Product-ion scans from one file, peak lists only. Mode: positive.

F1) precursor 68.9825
mz = [41.0396, 65.9673]
y = [100, 39]

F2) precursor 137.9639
mz = [55.9330, 64.9861, 67.0532, 77.9428, 81.9383, 92.0578, 93.1207, 95.0842, 120.0409, 136.0343]
y = [43, 5, 56, 39, 100, 62, 4, 20, 15, 14]

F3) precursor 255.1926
mz = [57.0336, 57.0709, 69.0710, 71.0842, 73.0853, 98.9440, 119.0453, 121.0989, 125.9079, 135.8687, 137.1300, 162.9066, 165.8723, 167.1352, 213.1609, 237.2173, 238.0773, 255.1887]
y = [74, 12, 89, 50, 100, 10, 17, 50, 42, 46, 31, 54, 33, 9, 30, 98, 21, 50]

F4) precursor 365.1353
mz = [55.0180, 64.9777, 109.0273, 122.1069, 164.9173, 179.0512, 214.1476, 231.0293, 231.0899, 231.8052, 273.0811, 275.7837, 315.7908, 326.1111, 326.1626, 331.2574, 333.2015, 365.1358]
y = [2, 7, 7, 3, 12, 2, 5, 19, 1, 4, 12, 11, 6, 16, 1, 5, 5, 100]

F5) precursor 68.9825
mz = [40.9886, 42.0341, 51.9405]
y = [4, 100, 5]

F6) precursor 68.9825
mz = [41.0021, 41.0386, 42.0342, 55.9339]
y = [14, 65, 100, 11]

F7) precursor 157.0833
mz = [43.0562, 51.9405, 52.9485, 53.9383, 56.9430, 56.9668, 83.9303, 83.9670, 94.9421, 96.9373, 96.9657, 98.0376, 100.9302, 120.9709, 124.9731]
y = [16, 13, 98, 21, 37, 31, 71, 4, 16, 100, 6, 3, 10, 25, 22]

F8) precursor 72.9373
mz = [43.0180, 44.9938, 45.0341, 45.0522, 55.9345, 72.9370]
y = [1, 4, 27, 6, 78, 100]

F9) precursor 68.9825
mz = [41.0025, 41.0381, 42.0329, 43.0429, 55.9346]
y = [100, 76, 67, 57, 56]

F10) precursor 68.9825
mz = [40.0260, 41.0375]
y = [53, 100]

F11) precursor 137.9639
mz = [43.0179, 55.9340, 62.9807, 68.0570, 68.0863, 77.9411, 81.9372, 93.0524, 96.9357]
y = [58, 14, 19, 69, 3, 100, 72, 21, 54]

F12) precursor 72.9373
mz = [41.0387, 43.0179, 44.9918, 45.0340, 45.0523, 55.9350, 72.9374]
y = [5, 5, 3, 12, 2, 93, 100]

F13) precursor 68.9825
mz = [41.0391, 42.0332, 67.0452]
y = [100, 25, 14]

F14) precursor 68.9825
mz = [40.0171, 41.0385, 53.9394]
y = [34, 100, 61]

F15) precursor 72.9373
mz = [44.0504, 44.9959, 45.0338, 45.0991, 45.2836, 55.9349, 56.9348, 57.0825, 72.9371]
y = [5, 6, 16, 1, 1, 90, 2, 3, 100]

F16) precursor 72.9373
mz = [43.0007, 43.0184, 44.0489, 44.8354, 44.9969, 45.0344, 55.9344, 72.9372]
y = [1, 3, 3, 2, 2, 14, 65, 100]

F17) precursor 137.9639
mz = [51.9377, 55.9338, 59.9303, 64.9999, 65.0319, 70.0743, 77.9409, 79.9456, 79.9733, 81.9372, 81.9788, 82.0705, 88.0136, 88.0481, 94.0637, 107.0161, 110.0617]
y = [6, 30, 20, 35, 2, 5, 15, 28, 2, 100, 1, 4, 33, 1, 8, 4, 14]

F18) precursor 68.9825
mz = [42.0346, 54.9370, 68.9846]
y = [73, 100, 8]

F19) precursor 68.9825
mz = [41.0385, 42.0346, 42.6347]
y = [61, 100, 7]

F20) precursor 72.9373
mz = [41.0391, 43.0179, 44.0127, 44.9979, 45.0130, 45.0342, 45.0540, 55.0556, 55.9348, 56.0476, 56.3112, 58.0399, 72.9374]
y = [14, 2, 1, 1, 3, 3, 1, 3, 77, 3, 2, 4, 100]

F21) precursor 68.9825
mz = [42.0330]
y = [100]

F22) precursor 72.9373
mz = [43.0180, 44.0511, 44.9961, 45.0349, 55.9349, 60.9875, 72.9374]
y = [8, 2, 4, 17, 73, 2, 100]

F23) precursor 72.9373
mz = [42.0342, 43.0185, 44.0129, 44.0500, 45.0352, 55.1544, 55.9348, 55.9969, 72.9372]
y = [3, 3, 3, 9, 14, 1, 100, 1, 89]

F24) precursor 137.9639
mz = [52.0308, 55.9358, 69.0430, 69.0683, 72.9367, 75.0002, 75.0293, 77.9408, 81.9348, 81.9545, 82.1172, 106.0022, 108.0426]
y = [84, 35, 100, 5, 50, 75, 4, 31, 76, 11, 11, 66, 75]

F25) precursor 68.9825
mz = [53.9391, 65.9629]
y = [100, 60]

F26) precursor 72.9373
mz = [41.0397, 43.0546, 44.0491, 44.2874, 44.9125, 44.9975, 45.0330, 55.9348, 56.0383, 56.3048, 70.0632, 72.9371]
y = [5, 3, 2, 1, 1, 3, 11, 70, 1, 1, 1, 100]

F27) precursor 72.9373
mz = [41.0384, 43.0184, 43.0349, 44.9916, 45.0344, 53.9390, 54.9477, 55.9347, 58.0616, 72.9371]
y = [5, 3, 3, 5, 18, 2, 2, 60, 1, 100]

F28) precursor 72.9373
mz = [41.0385, 44.0499, 45.0338, 55.9349, 72.9372]
y = [8, 8, 14, 100, 97]

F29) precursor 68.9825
mz = [42.0335, 42.0536, 68.9845]
y = [100, 8, 11]

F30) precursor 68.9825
mz = [41.0395, 65.9630]
y = [100, 41]

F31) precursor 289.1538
mz = [85.0271, 98.9827, 128.0428, 143.9408, 165.8724, 166.8658, 185.9775, 210.0613, 212.8645, 213.0552, 215.1115, 215.1389, 244.8605, 246.1843, 253.8783, 271.1600, 272.0567, 289.1553]
y = [42, 35, 26, 45, 28, 31, 18, 18, 17, 39, 21, 17, 55, 100, 46, 17, 21, 54]

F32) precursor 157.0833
mz = [40.9893, 41.0396, 50.9532, 51.9387, 52.9483, 52.9754, 53.0490, 56.0501, 56.0715, 56.9648, 67.0038, 69.0683, 83.9302, 84.9353, 87.0603, 96.9378, 108.9482, 142.0727]
y = [10, 16, 16, 8, 100, 2, 4, 21, 2, 22, 11, 2, 23, 4, 13, 53, 19, 9]

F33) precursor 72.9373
mz = [41.0389, 42.0343, 43.0178, 44.0120, 44.9980, 45.0334, 55.9350, 55.9627, 56.0498, 56.9348, 57.0576, 72.9373]
y = [3, 5, 2, 2, 2, 11, 66, 1, 1, 2, 3, 100]

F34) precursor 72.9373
mz = [41.0134, 41.0393, 42.0357, 43.0168, 44.9916, 45.0346, 55.9346, 56.0502, 72.9371]
y = [1, 8, 6, 4, 3, 13, 76, 1, 100]

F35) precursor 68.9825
mz = [41.0389, 41.0723, 42.0347, 68.9788]
y = [100, 1, 100, 3]

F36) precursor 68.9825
mz = [41.0392, 42.0337, 53.9365]
y = [100, 100, 10]

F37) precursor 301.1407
mz = [85.0639, 146.0963, 153.0648, 159.1183, 164.8727, 165.8698, 178.8834, 180.8647, 198.8285, 209.1318, 210.8785, 216.9961, 240.8895, 242.8844, 269.2083, 274.1882, 284.1579, 301.1365]
y = [42, 28, 34, 91, 78, 50, 35, 55, 35, 30, 27, 39, 34, 45, 33, 37, 24, 100]

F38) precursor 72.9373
mz = [43.0174, 43.0361, 44.0503, 45.0342, 55.9347, 72.9373]
y = [3, 1, 4, 17, 80, 100]

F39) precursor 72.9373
mz = [41.0385, 42.0329, 43.0186, 44.0132, 44.9972, 45.0342, 45.0526, 55.9345, 72.9370]
y = [3, 1, 3, 2, 2, 15, 2, 93, 100]

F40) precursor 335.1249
mz = [59.0264, 86.0980, 95.0866, 100.1143, 123.1105, 149.0188, 173.0497, 177.1256, 215.8303, 223.1306, 240.8882, 269.8180, 272.8803, 273.3142, 274.1125, 303.1360, 303.2237, 335.1233]
y = [8, 21, 8, 20, 5, 9, 33, 8, 4, 16, 3, 5, 11, 29, 15, 6, 14, 100]

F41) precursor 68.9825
mz = [40.9864, 41.0399, 42.0353]
y = [37, 25, 100]

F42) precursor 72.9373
mz = [41.0382, 43.0175, 44.0131, 44.0501, 44.9917, 45.0341, 45.0530, 55.9347, 56.9363, 56.9649, 72.9375]
y = [3, 3, 1, 1, 13, 16, 3, 67, 4, 4, 100]

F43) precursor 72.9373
mz = [41.0390, 43.0180, 44.0502, 45.0345, 55.9348, 72.9374]
y = [8, 4, 1, 13, 73, 100]

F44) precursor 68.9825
mz = [41.0023, 42.0326]
y = [39, 100]

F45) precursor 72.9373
mz = [43.0181, 44.0492, 45.0337, 55.9347, 72.9370]
y = [4, 4, 19, 73, 100]

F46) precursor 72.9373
mz = [41.0392, 43.0544, 44.9965, 45.0340, 55.9349, 72.9376]
y = [4, 2, 1, 18, 87, 100]

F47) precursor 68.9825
mz = [40.4947, 40.9888, 41.0385, 41.0601, 42.0333]
y = [82, 13, 100, 3, 28]

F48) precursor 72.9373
mz = [41.0401, 42.0333, 43.0188, 44.0481, 44.9968, 45.0345, 55.0527, 55.9344, 72.9373]
y = [3, 4, 3, 1, 3, 18, 1, 53, 100]

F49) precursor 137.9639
mz = [51.9401, 55.9347, 72.9357, 78.9277, 81.0702, 81.9372, 81.9782, 90.9572, 96.0787, 121.0764, 121.0878, 121.1214]
y = [27, 13, 20, 5, 34, 100, 1, 12, 20, 31, 25, 2]

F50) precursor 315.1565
mz = [43.0538, 69.0313, 88.0770, 88.9780, 96.0497, 151.1114, 157.0992, 175.0831, 187.1074, 190.8549, 199.0492, 234.8770, 237.1292, 247.1679, 269.1447, 283.7909, 284.8396, 315.1547]
y = [23, 13, 23, 30, 16, 20, 18, 16, 18, 27, 24, 14, 22, 26, 33, 19, 15, 100]

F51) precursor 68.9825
mz = [41.0386, 42.0344, 42.0667, 50.5190]
y = [69, 100, 3, 6]

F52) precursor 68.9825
mz = [41.0381, 42.0329, 42.0865, 68.9815]
y = [48, 100, 13, 3]

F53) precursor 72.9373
mz = [41.0380, 44.0494, 45.0341, 53.9383, 55.9347, 57.9342, 72.9372]
y = [3, 4, 16, 3, 61, 2, 100]

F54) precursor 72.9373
mz = [44.0513, 44.9968, 45.0339, 55.0547, 55.9347, 57.0329, 72.9369]
y = [10, 8, 5, 10, 74, 5, 100]

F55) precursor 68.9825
mz = [41.0385, 42.0343, 55.1709, 68.9813]
y = [100, 64, 8, 22]

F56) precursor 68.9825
mz = [42.0334, 42.0600, 51.9400]
y = [100, 5, 8]

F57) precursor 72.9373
mz = [41.0381, 44.0501, 44.9900, 45.0343, 45.0532, 53.0393, 55.9346, 56.9348, 58.0417, 72.9372]
y = [2, 3, 1, 13, 4, 2, 48, 2, 4, 100]

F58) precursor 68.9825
mz = [40.9999, 41.0386, 42.0334, 68.9831]
y = [32, 100, 57, 14]

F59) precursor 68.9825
mz = [41.0018, 41.0393, 54.9397]
y = [83, 100, 17]

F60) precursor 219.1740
mz = [41.0395, 45.0335, 53.0386, 57.0701, 57.9356, 84.9957, 121.1004, 128.8707, 135.0773, 144.9069, 146.1095, 161.1313, 163.1104, 172.8589, 191.1432, 201.1596, 203.1418, 219.1717]
y = [12, 6, 10, 100, 18, 6, 15, 6, 11, 7, 8, 15, 11, 11, 7, 6, 30, 76]

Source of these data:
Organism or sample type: Homo sapiens
Instrument: 6545 Q-TOF LC/MS
Data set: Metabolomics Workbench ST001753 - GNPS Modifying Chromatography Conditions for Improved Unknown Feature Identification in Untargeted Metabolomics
